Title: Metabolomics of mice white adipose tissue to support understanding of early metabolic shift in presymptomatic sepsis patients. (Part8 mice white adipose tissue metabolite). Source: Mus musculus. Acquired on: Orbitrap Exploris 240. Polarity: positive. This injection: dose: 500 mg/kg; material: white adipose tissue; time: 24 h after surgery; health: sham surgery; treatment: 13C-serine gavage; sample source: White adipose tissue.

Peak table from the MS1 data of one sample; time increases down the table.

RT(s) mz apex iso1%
401 684.972 2.5e5 -
401 807.201 2.3e5 -
401 685.171 2.1e5 -
401 807.452 1.9e5 -
401 186.112 1.7e5 -
401 354.285 1.5e5 -
401 213.160 1.1e5 -
401 114.066 9.7e4 -
401 131.961 9.1e4 -
401 248.113 9.1e4 -
401 128.071 8.6e4 -
402 630.359 7.9e5 -
402 172.097 6.2e5 -
402 245.186 5.9e5 -
402 697.066 4.3e5 -
402 663.369 4.3e5 -
402 697.233 4.1e5 -
402 483.646 3.9e5 64
402 416.249 2.6e5 -
402 663.168 2.2e5 -
402 358.244 3.0e5 -
402 268.176 2.6e5 -
402 148.039 2.1e5 -
402 582.559 1.7e5 -
402 199.126 1.6e5 -
403 267.180 3.7e5 -
403 412.210 3.5e5 -
403 143.107 2.7e5 -
403 297.144 2.5e5 -
403 759.855 7.9e4 -
403 698.393 7.2e4 -
404 887.234 6.7e5 -
404 888.237 6.5e5 -
404 710.390 6.0e5 -
404 710.190 5.4e5 -
404 710.591 3.8e5 -
404 73.065 3.5e5 -
404 710.790 2.6e5 -
404 709.989 2.3e5 41
404 694.339 1.8e5 -
404 893.231 1.4e5 -
404 149.117 1.3e5 -
404 336.192 1.1e5 -
404 673.664 1.1e5 -
404 893.482 1.1e5 -
404 900.962 1.1e5 -
404 230.139 1.1e5 -
404 713.422 7.9e5 36
404 186.149 7.8e5 -
404 578.338 5.6e5 -
404 315.105 5.4e5 -
404 393.755 4.9e5 43
404 223.154 4.8e5 -
404 534.636 2.4e5 82
404 103.075 1.6e5 -
404 117.055 1.3e5 -
404 129.091 1.2e5 -
404 83.086 9.7e4 -
404 211.094 8.8e4 -
404 313.310 7.1e4 -
405 306.191 3.4e5 -
405 373.245 1.4e5 -
405 271.115 1.1e5 -
405 194.025 1.0e5 -
406 340.260 5.6e5 -
406 206.154 4.3e5 -
406 123.117 3.9e5 -
406 310.150 3.5e5 -
406 209.115 2.5e5 -
406 852.131 2.2e5 78
406 849.807 2.2e5 -
406 460.275 2.1e5 -
406 849.140 1.7e5 -
406 754.926 1.5e5 44
406 151.112 1.3e5 -
406 382.837 8.1e4 -
406 279.170 7.3e5 -
406 578.851 2.7e5 -
406 898.172 2.4e5 85
406 898.421 2.4e5 -
406 550.344 1.3e5 -
406 718.738 1.2e5 -
406 898.923 1.1e5 -
406 180.102 9.3e4 -
407 233.102 4.9e5 -
407 606.314 4.1e5 80
407 215.125 3.5e5 -
407 782.954 3.2e5 -
407 782.812 2.9e5 -
407 293.123 2.5e5 -
407 117.091 2.4e5 -
407 913.112 2.1e5 66
407 782.668 1.9e5 -
407 783.239 1.4e5 -
407 99.080 8.4e4 -
407 244.154 7.9e4 -
407 253.141 7.3e4 -
408 311.686 3.5e5 -
408 312.202 3.5e5 -
408 733.378 3.2e5 -
